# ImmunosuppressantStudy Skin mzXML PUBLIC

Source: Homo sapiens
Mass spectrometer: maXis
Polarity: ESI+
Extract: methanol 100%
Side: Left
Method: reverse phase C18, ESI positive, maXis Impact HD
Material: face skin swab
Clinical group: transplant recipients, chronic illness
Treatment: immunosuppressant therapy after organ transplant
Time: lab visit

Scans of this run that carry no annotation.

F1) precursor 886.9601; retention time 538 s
89.0600,47
119.0521,61
120.0515,21
133.0856,100
134.0880,26
145.0681,28
147.0459,51
159.1031,30
163.0787,60
165.0603,20
177.1116,61
187.1164,21
189.0947,23
207.1050,84
225.0430,22
239.0977,41
251.1299,38
269.2464,35
283.2628,26
295.1579,24
299.0618,28
849.3867,21

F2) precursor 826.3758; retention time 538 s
87.0427,3
89.0609,7
119.0523,10
133.0855,6
145.0683,3
147.0471,6
159.1032,4
163.0782,8
167.0561,7
177.1124,4
207.1041,5
208.1085,4
225.0455,4
233.1198,2
239.0948,7
251.1300,7
255.2312,4
269.2475,4
299.0587,5
355.0708,3
826.3752,100

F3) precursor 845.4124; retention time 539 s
89.0586,32
115.0747,14
119.0529,53
131.0692,14
133.0861,100
145.0677,19
147.0479,39
163.0775,50
167.0556,27
177.1114,61
189.0941,27
207.1051,62
208.1061,19
221.1371,21
233.1189,17
239.0948,23
251.1305,49
281.2477,15
299.0611,23
355.0717,22
356.0697,14
843.5517,42

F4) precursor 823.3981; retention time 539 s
89.0597,49
119.0523,66
133.0856,100
145.0681,22
147.0468,60
149.0450,16
159.1015,26
163.0785,36
167.0552,20
177.1130,65
187.1171,14
189.0933,33
191.0734,13
207.1046,58
233.1211,14
234.1238,15
239.0944,20
251.1312,45
299.0628,22
300.0586,13
355.0715,19
356.0740,13

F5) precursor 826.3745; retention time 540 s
89.0585,8
119.0522,14
133.0847,20
134.0904,4
147.0459,8
159.1000,4
163.0802,8
167.0564,6
177.1124,6
189.0933,6
207.1045,10
221.1361,4
239.0924,4
251.1294,4
255.2304,11
281.2488,4
299.0603,4
309.2783,5
355.0703,3
356.0692,3
824.4758,4
826.3743,100

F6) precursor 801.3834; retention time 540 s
89.0591,59
115.0734,17
119.0516,77
133.0862,100
145.0670,19
147.0467,73
149.0459,14
159.1004,24
163.0792,42
165.0559,16
167.0548,42
177.1120,43
189.0931,24
207.1051,76
221.1377,16
225.0443,22
239.0958,38
251.1308,39
281.2453,25
299.0617,18
355.0696,26
356.0696,15

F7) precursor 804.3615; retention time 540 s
89.0583,8
115.0754,3
119.0522,5
133.0856,10
144.0775,3
145.0679,3
147.0473,8
149.0446,3
159.1007,4
163.0783,7
167.0557,7
177.1119,4
189.0932,3
207.1044,5
221.1378,4
225.0428,3
239.0952,5
251.1314,3
281.2476,3
777.2732,3
802.4557,3
804.3611,100

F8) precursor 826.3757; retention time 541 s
89.0572,11
119.0524,25
133.0869,9
144.0770,13
147.0477,10
167.0581,8
207.1082,9
208.1048,8
231.1453,8
253.2133,13
255.2313,30
269.2527,21
270.2479,9
283.1738,8
283.2632,15
300.0610,8
309.2777,19
411.3645,10
823.2165,9
824.3400,15
824.4692,10
826.3780,100

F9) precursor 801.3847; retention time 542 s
89.0583,95
119.0513,57
133.0853,70
147.0467,84
159.1017,34
163.0789,63
167.0539,30
177.1124,30
189.0939,32
207.1026,100
225.0447,34
239.0932,43
251.1284,42
253.2167,53
263.2375,30
281.2460,47
283.2609,33
798.4099,36
798.5378,35
798.9008,36
799.4007,38
799.6016,29

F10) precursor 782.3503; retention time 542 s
89.0596,8
119.0518,10
133.0849,16
147.0489,7
166.0890,4
167.0546,5
177.1100,5
207.1019,7
225.0412,5
233.1175,5
239.0958,8
251.1333,6
255.2324,19
283.2584,4
297.2843,5
299.0592,4
309.2760,4
779.0466,5
779.3979,4
779.5216,4
780.4417,5
782.3502,100

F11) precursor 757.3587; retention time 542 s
89.0596,47
119.0524,54
133.0862,100
145.0670,32
147.0470,79
148.0494,28
159.1030,21
163.0777,75
164.0814,29
167.0527,67
177.1129,33
189.0937,46
207.1044,75
225.0443,31
239.0936,42
251.1317,46
281.2481,24
299.0608,26
355.0703,23
481.2616,18
754.5014,20
754.5861,21

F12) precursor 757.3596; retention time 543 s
89.0583,62
119.0515,77
133.0864,100
145.0678,42
147.0476,52
149.0434,41
163.0788,93
164.0799,21
165.0594,26
177.1112,46
189.0937,27
207.1060,65
225.0413,23
239.0960,49
251.1327,61
255.2328,27
281.2481,36
283.2609,24
299.0625,26
643.4331,21
754.5024,27
754.5864,26

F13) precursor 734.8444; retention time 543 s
89.0594,71
115.0753,23
119.0528,86
133.0858,100
145.0676,58
147.0486,63
159.1005,33
163.0788,42
165.0615,23
167.0550,45
177.1113,28
189.0948,20
190.0983,20
207.1065,89
233.1228,21
239.0930,84
240.0983,24
281.2440,25
299.0616,32
300.0592,20
309.2785,33
355.0708,21

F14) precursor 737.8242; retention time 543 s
89.0581,4
119.0512,9
133.0867,10
145.0677,3
147.0473,7
163.0783,5
164.0812,4
167.0569,7
177.1124,3
178.1181,3
207.1032,5
225.0433,5
227.1991,3
233.1754,5
239.0939,6
251.1299,4
255.2299,3
283.2642,5
299.0623,3
300.0616,3
735.4496,4
737.8232,100

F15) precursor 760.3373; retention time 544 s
133.0887,16
147.0467,17
149.0432,7
155.0978,7
169.0470,8
177.1118,13
178.1101,7
189.0886,8
193.1327,8
227.1967,9
231.1434,7
239.0917,13
255.2341,8
281.2494,15
283.2660,9
309.2783,14
374.0777,7
501.2671,7
757.4579,9
758.3647,10
758.4360,17
760.3365,100

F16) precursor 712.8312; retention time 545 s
89.0588,31
115.0728,20
119.0514,77
133.0872,68
147.0456,58
149.0930,20
163.0782,100
165.0584,32
167.0542,28
177.1124,34
189.0925,30
207.1037,45
239.0960,44
251.1316,21
255.2242,26
281.2461,36
283.1761,23
283.2632,53
284.2626,30
299.0642,28
395.1373,20
643.4334,24

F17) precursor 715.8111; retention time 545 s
119.0529,15
133.0849,14
147.0463,10
167.0572,11
177.1131,6
185.8952,5
239.0956,9
251.1343,5
255.2345,6
283.2681,13
299.0692,8
300.0668,5
359.2292,5
431.2678,5
712.9761,5
713.5232,5
713.9474,6
714.0681,4
715.8106,100

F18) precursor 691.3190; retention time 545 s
77.0044,23
89.0590,32
119.0529,100
133.0871,50
145.0702,23
147.0467,80
163.0764,31
167.0586,51
177.1117,29
207.1058,63
223.0605,24
239.0966,57
251.1235,22
281.2473,41
283.0407,22
299.0630,43
309.2805,48
310.2821,24
311.2942,35
359.0313,23
688.4689,26
689.4888,43

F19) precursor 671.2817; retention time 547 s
87.0458,10
89.0619,9
133.0853,13
160.0040,10
164.9180,9
185.1193,9
189.1703,10
215.1673,11
255.2289,11
281.0538,9
283.2626,21
311.2943,22
401.2270,13
609.3970,8
629.4412,10
647.9432,9
668.4144,10
668.5455,8
669.4232,17
669.4875,11
669.6878,9
671.2795,100

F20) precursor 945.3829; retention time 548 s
89.0592,13
119.0534,25
133.0853,23
147.0463,21
163.0791,17
177.1135,18
189.0957,15
191.0691,8
195.0474,8
207.1057,16
208.1065,8
225.0423,7
239.0979,16
255.2282,8
267.2312,7
283.1745,7
283.2629,70
284.2659,16
311.2951,10
942.5294,9
943.5076,8
945.3815,100

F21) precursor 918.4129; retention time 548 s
89.0583,34
119.0518,99
133.0856,100
147.0467,64
149.0454,18
159.1017,26
163.0780,71
164.0809,19
165.0575,18
177.1119,40
189.0947,29
207.1047,90
233.1205,17
239.0951,38
251.1306,53
281.2487,36
283.2628,77
295.1529,22
309.2797,22
311.2936,43
915.9725,22
916.6189,32

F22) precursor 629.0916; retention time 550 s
147.0140,9
175.1326,11
195.9713,11
231.1068,9
233.1767,9
255.1547,13
283.2602,15
295.8981,11
309.2931,10
313.2003,16
351.1788,9
371.2437,9
409.2603,12
429.2829,9
429.7616,9
448.3049,12
448.3459,9
487.3235,9
505.3331,17
563.3727,12
627.4741,9
629.0911,100

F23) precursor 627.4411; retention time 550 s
117.0921,64
167.0477,49
233.1753,51
255.1569,45
317.1776,46
351.2236,50
371.2423,65
380.2559,70
389.2491,100
429.2910,55
438.2862,45
447.2924,46
448.2938,50
496.3239,56
503.3089,52
545.3561,54
563.3712,70
621.4066,47
624.4688,46
625.3121,56
625.3464,48
625.9172,51

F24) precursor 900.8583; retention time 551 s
87.0429,18
89.0585,12
117.0919,7
119.0513,24
133.0851,23
145.0665,9
147.0495,14
163.0779,9
167.0567,10
177.1107,9
189.0927,7
203.1259,15
207.1046,17
239.0953,10
251.1291,16
281.2470,12
283.2631,34
284.2666,6
311.2932,11
312.2939,8
898.9781,7
900.8533,100

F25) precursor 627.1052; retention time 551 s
117.0897,65
175.1404,44
233.1764,71
255.1574,85
313.2001,76
331.2075,66
341.1564,47
371.2440,59
380.2473,72
389.2470,71
409.2682,74
445.2836,50
447.2866,65
448.2934,51
505.3365,84
554.8765,48
563.4066,53
591.3426,45
603.4116,50
603.9368,49
621.4218,100
622.4237,71

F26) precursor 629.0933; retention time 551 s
117.0892,14
175.1343,11
215.1295,10
283.2639,10
322.2047,12
331.2057,13
371.2377,23
380.7856,10
389.2530,27
409.2687,19
429.2816,11
447.2966,12
448.2889,11
525.3444,18
563.3748,17
575.3981,10
612.9088,10
621.4233,15
626.4052,10
627.3270,11
627.4819,10
629.0912,100

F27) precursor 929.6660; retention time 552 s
117.0910,29
133.0846,45
147.0443,22
157.1248,31
175.1326,46
207.1036,32
233.1781,30
251.1266,23
255.2319,100
269.2465,39
283.2639,85
284.2654,40
291.2153,21
309.2781,21
331.2102,31
447.2872,21
738.5170,28
795.5461,23
911.6378,31
925.3742,37
925.8694,38
926.3660,22

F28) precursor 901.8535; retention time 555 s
87.0416,6
89.0567,8
119.0527,13
133.0857,17
147.0462,18
163.0774,19
167.0526,8
177.1123,14
207.1058,12
239.0933,15
240.0931,5
251.1300,13
281.2475,8
283.2630,31
295.1576,8
311.2926,9
898.4660,7
899.3597,6
899.4677,14
899.6366,8
899.9666,12
901.8538,100

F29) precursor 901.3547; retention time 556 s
89.0582,5
119.0523,9
120.0549,5
133.0851,18
145.0666,5
147.0492,8
163.0797,13
167.0550,8
177.1132,11
207.1026,18
239.0907,6
251.1305,11
281.2482,12
283.1760,7
283.2623,20
295.2596,6
309.2746,6
311.2916,9
312.2906,5
898.0624,6
899.4739,10
901.3544,100

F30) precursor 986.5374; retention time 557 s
89.0566,9
115.0754,6
119.0521,13
133.0863,10
147.0473,10
159.1028,7
163.0783,14
189.0922,9
207.1041,9
221.1371,6
239.0947,8
255.2317,29
282.2551,6
283.2623,100
284.2663,19
299.0668,5
300.0654,6
311.2954,10
429.0935,6
983.4924,6
984.0576,6
986.5342,11

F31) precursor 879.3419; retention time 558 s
77.0030,9
89.0590,11
119.0506,15
133.0852,32
147.0473,17
163.0778,16
167.0574,13
177.1119,18
207.1050,20
225.0433,10
239.0983,10
251.1330,10
255.2336,14
281.2471,34
282.2489,10
283.2650,30
284.2690,12
309.2801,11
425.2657,8
876.9725,9
877.4510,17
879.3431,100

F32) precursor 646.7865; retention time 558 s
117.0906,35
175.1314,67
177.1467,45
198.0931,38
233.1755,36
269.2491,68
300.0648,49
331.2089,40
371.2379,47
389.2505,46
409.2271,43
429.2827,42
447.2952,100
487.3223,57
505.3327,36
505.3983,45
563.3759,70
574.4107,41
603.4228,35
621.4131,69
643.8690,70
644.5295,49

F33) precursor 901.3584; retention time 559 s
115.0754,8
119.0532,19
133.0868,33
145.0719,9
147.0476,18
159.0998,8
163.0797,18
167.0551,19
177.1122,10
207.1055,15
239.0960,13
251.1321,10
281.2474,28
282.2504,8
283.2631,28
284.2663,11
295.1589,8
299.0611,9
311.2962,9
898.3876,9
899.4774,9
901.3582,100

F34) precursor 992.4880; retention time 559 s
89.0598,51
115.0752,20
119.0523,25
133.0862,100
145.0687,19
147.0477,52
163.0787,36
167.0573,18
177.1117,50
189.0951,32
207.1043,50
251.1295,46
255.2311,20
283.2639,23
284.2665,17
299.0607,20
309.2824,22
989.0214,19
989.4152,18
989.5125,22
990.0056,41
990.5132,38

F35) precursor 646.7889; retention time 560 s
115.0694,57
117.0902,77
175.1315,96
177.1140,40
233.1751,70
295.8940,43
313.1959,40
314.2001,54
342.2227,37
371.2455,42
389.2534,55
429.2790,40
447.2359,40
447.2941,53
448.2977,43
496.3272,48
545.3654,47
563.3721,100
603.9138,37
622.4214,43
643.4769,38
645.2209,39

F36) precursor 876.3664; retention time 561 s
89.0598,46
119.0526,94
133.0854,48
145.0682,45
147.0473,100
163.0792,47
165.0566,30
167.0552,49
177.1144,30
189.0939,34
207.1035,85
239.0964,65
251.1305,41
269.2470,27
281.2479,79
282.2524,25
283.2607,63
299.0585,24
309.2787,47
311.2946,43
872.9385,28
873.0618,40

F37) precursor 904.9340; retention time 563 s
89.0596,48
115.0746,15
119.0525,51
133.0857,100
145.0681,14
147.0474,32
163.0778,42
167.0561,17
177.1137,44
189.0943,20
207.1056,53
225.0431,14
233.1202,21
239.0942,21
251.1306,40
283.2643,45
900.8616,20
901.3540,44
901.8568,52
902.3528,40
902.8539,24
904.9280,19

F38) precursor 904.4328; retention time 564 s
89.0589,71
119.0517,52
133.0861,100
147.0470,50
159.1011,18
163.0786,47
167.0554,24
177.1125,63
189.0944,36
207.1049,58
221.1380,24
231.1398,20
239.0941,31
251.1319,32
255.2338,18
281.2480,21
283.2646,61
355.0712,19
900.8572,47
901.3545,51
901.8562,91
902.3564,47

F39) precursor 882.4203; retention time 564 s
89.0591,48
119.0519,43
133.0852,86
145.0684,22
147.0479,57
163.0777,43
166.0900,18
177.1116,55
189.0940,28
207.1045,71
233.1198,18
239.0935,24
251.1308,43
283.2639,39
295.1573,19
299.0629,22
878.3395,26
878.8449,64
879.3455,59
879.8428,100
880.3429,65
880.8482,33

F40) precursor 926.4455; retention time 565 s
89.0581,28
119.0517,41
133.0856,100
145.0686,25
147.0462,58
159.1018,31
177.1122,41
189.0943,36
207.1038,48
239.0931,32
255.2331,42
267.2343,30
283.2629,92
295.2630,33
299.0615,28
309.2784,60
310.2843,25
312.2987,29
922.9842,33
923.4793,37
923.9755,50
924.4796,33

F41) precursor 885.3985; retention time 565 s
89.0586,8
115.0764,5
119.0507,13
133.0857,19
134.0915,5
147.0468,12
159.1003,6
163.0792,9
167.0548,9
177.1124,6
189.0960,5
207.1050,12
221.1370,6
225.0421,5
239.0963,9
251.1298,6
255.2318,5
283.1773,6
283.2635,12
883.3956,7
883.4911,7
885.3979,100

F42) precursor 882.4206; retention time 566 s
89.0598,21
119.0521,29
133.0858,89
147.0489,19
159.1002,17
163.0777,21
177.1112,23
189.0942,17
207.1049,39
239.0939,20
251.1292,31
283.2636,55
284.2642,17
299.0599,16
309.2802,25
311.2947,17
878.3426,37
878.8430,68
879.3417,74
879.8425,100
880.3441,67
880.8430,60

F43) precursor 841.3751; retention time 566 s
89.0599,5
119.0533,10
133.0853,18
147.0470,7
159.1001,4
163.0786,6
164.0812,3
167.0562,6
177.1129,6
188.1066,4
189.0949,4
207.1054,7
221.1397,4
239.0964,5
251.1304,4
255.2327,5
283.1740,5
283.2637,8
839.0325,5
839.4764,8
839.6990,4
841.3738,100

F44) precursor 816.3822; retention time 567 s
89.0593,43
119.0527,66
120.0559,21
133.0855,67
147.0466,49
159.1030,25
163.0793,49
177.1124,34
189.0943,21
207.1054,60
225.0436,22
239.0966,39
240.0966,18
251.1301,30
281.2492,24
283.2637,100
284.2674,21
813.3798,22
813.6869,25
814.0242,31
814.3596,21
814.6904,25

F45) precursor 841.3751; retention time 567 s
89.0580,10
119.0515,14
133.0855,16
147.0483,9
167.0578,9
177.1136,14
207.1066,11
221.1385,8
239.0969,6
255.2313,11
269.2482,8
283.2643,18
309.2776,6
311.2972,5
429.0885,5
838.3671,8
838.6884,8
839.0322,16
839.3600,9
839.4691,11
839.7025,8
841.3745,100

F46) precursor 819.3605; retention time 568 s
89.0581,8
119.0511,10
133.0856,18
145.0677,7
147.0482,7
159.1012,6
163.0810,11
167.0547,6
189.0961,9
190.0947,5
207.1045,8
221.1377,6
223.0617,7
239.0940,9
240.0979,7
251.1299,10
255.2315,5
283.2634,7
299.0644,5
815.5483,6
817.4595,7
819.3626,100

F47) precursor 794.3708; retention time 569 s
89.0598,34
119.0526,70
133.0854,100
145.0681,12
147.0484,53
159.1019,13
163.0788,18
166.0905,13
167.0565,23
175.0932,13
177.1124,37
189.0934,15
207.1032,41
208.1072,12
221.1411,22
225.0416,21
239.0930,27
251.1333,26
281.2488,26
283.2633,17
299.0614,12
309.2808,12

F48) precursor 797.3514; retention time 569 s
89.0586,7
119.0525,23
133.0852,40
144.0757,11
147.0457,8
163.0791,12
167.0567,13
177.1122,26
189.0924,7
207.1072,6
221.1379,19
225.0402,7
251.1360,6
255.2311,7
281.2456,9
283.1747,16
283.2640,11
327.2026,8
479.2415,6
569.3193,6
795.4453,17
797.3447,100

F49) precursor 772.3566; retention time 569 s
89.0581,38
119.0527,38
133.0867,32
145.0689,18
147.0485,40
163.0778,43
167.0562,28
177.1119,15
189.0938,15
207.1051,45
221.0853,16
225.0406,18
239.0977,27
251.1296,16
281.2478,36
283.2637,100
284.2675,39
311.2950,14
769.3275,20
770.0023,15
770.3322,33
770.6648,17

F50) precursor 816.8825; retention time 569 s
119.0516,44
133.0861,87
144.0780,39
163.0791,51
167.0554,37
177.1109,45
207.1050,42
251.1285,26
253.2180,44
255.2315,49
281.2455,56
283.2645,93
284.2618,28
310.2806,27
813.3560,33
813.6895,56
814.0244,76
814.3600,100
814.5291,25
814.6375,26
814.6924,97
815.0383,62

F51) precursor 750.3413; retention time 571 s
89.0602,45
119.0509,74
133.0851,100
147.0476,49
159.1004,28
163.0771,78
167.0539,33
168.0521,24
177.1073,33
177.1624,34
189.0971,33
207.1030,89
239.0913,41
251.1275,28
281.2469,97
282.2521,29
283.1786,57
283.2624,49
309.2779,33
355.0621,28
747.4741,28
747.5461,26

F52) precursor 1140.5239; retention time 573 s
89.0589,45
117.0901,18
119.0521,41
133.0853,100
145.0692,27
147.0469,75
149.0456,18
159.1004,27
163.0784,91
177.1118,75
189.0935,62
207.1047,84
221.1369,30
233.1207,25
239.0961,22
251.1304,63
283.1761,23
295.1572,22
299.0633,25
339.1803,16
1138.5446,20
1140.5209,39

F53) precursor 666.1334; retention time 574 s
117.0905,78
175.1336,100
191.0129,38
233.1719,56
283.2619,95
309.2785,65
310.2798,46
311.2957,91
313.2000,54
368.9529,47
380.2419,60
389.2478,42
429.2804,49
447.2944,78
487.3293,46
496.3323,50
505.3395,65
563.3745,79
564.3718,41
621.4146,69
662.4457,38
664.2688,67

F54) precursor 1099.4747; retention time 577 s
89.0599,12
119.0520,15
133.0857,38
145.0676,9
147.0477,24
159.0992,10
163.0780,21
177.1121,15
189.0929,18
207.1037,25
233.1181,9
239.0948,15
251.1306,28
255.2325,12
269.2491,12
283.2609,9
309.1927,8
355.0724,9
1096.4926,14
1096.9998,15
1097.4900,15
1099.4723,100

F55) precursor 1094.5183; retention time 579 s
89.0589,28
115.0755,17
119.0521,44
120.0509,14
133.0857,100
145.0692,20
147.0471,30
159.1017,22
163.0779,36
165.0567,11
167.0570,15
177.1112,41
189.0948,25
207.1052,66
221.1383,16
223.0623,11
233.1206,20
239.0930,21
251.1306,42
283.2642,13
299.0623,17
355.0707,21

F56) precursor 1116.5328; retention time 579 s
89.0590,44
115.0755,16
119.0509,46
133.0856,100
145.0676,29
147.0483,39
159.1018,19
163.0791,49
167.0562,19
177.1115,40
189.0933,31
207.1042,65
221.1371,12
225.0480,13
233.1204,22
239.0949,27
251.1299,40
283.2637,13
295.1542,18
299.0633,17
355.0689,16
1116.5383,16

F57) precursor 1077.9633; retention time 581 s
89.0597,12
115.0742,9
119.0523,14
133.0862,31
147.0472,18
159.1009,6
163.0785,18
167.0560,8
177.1125,15
189.0936,9
207.1052,21
225.0440,7
239.0973,8
251.1304,14
255.2320,11
269.2472,7
283.2629,10
1074.4968,9
1074.9905,14
1075.4803,13
1075.9900,7
1077.9653,100

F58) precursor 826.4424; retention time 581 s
89.0583,25
115.0781,13
119.0538,14
133.0866,31
147.0468,16
210.1182,18
255.2343,15
269.2482,35
270.2531,19
281.2465,16
282.2546,12
283.2637,16
297.2769,12
299.0554,11
525.2863,12
790.4042,14
823.3580,27
823.6894,78
823.7695,15
824.0224,56
824.3552,100
824.6842,57

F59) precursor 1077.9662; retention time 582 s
89.0583,9
115.0736,8
119.0517,13
133.0862,37
134.0889,8
147.0471,17
163.0780,13
177.1120,10
189.0947,10
207.1052,24
233.1233,8
239.0945,10
251.1310,15
255.2314,8
269.2492,7
283.2615,8
1074.4862,13
1074.9858,23
1075.4875,15
1075.9888,10
1076.4631,66
1077.9647,100

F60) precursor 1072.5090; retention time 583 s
87.0428,14
89.0591,33
115.0753,13
119.0519,30
133.0857,100
145.0684,22
147.0472,48
159.1013,27
163.0794,46
164.0800,15
167.0536,16
177.1119,48
189.0942,37
191.0749,15
207.1051,69
225.0427,15
233.1198,22
239.0965,25
251.1304,55
283.2632,18
295.1557,13
299.0632,23
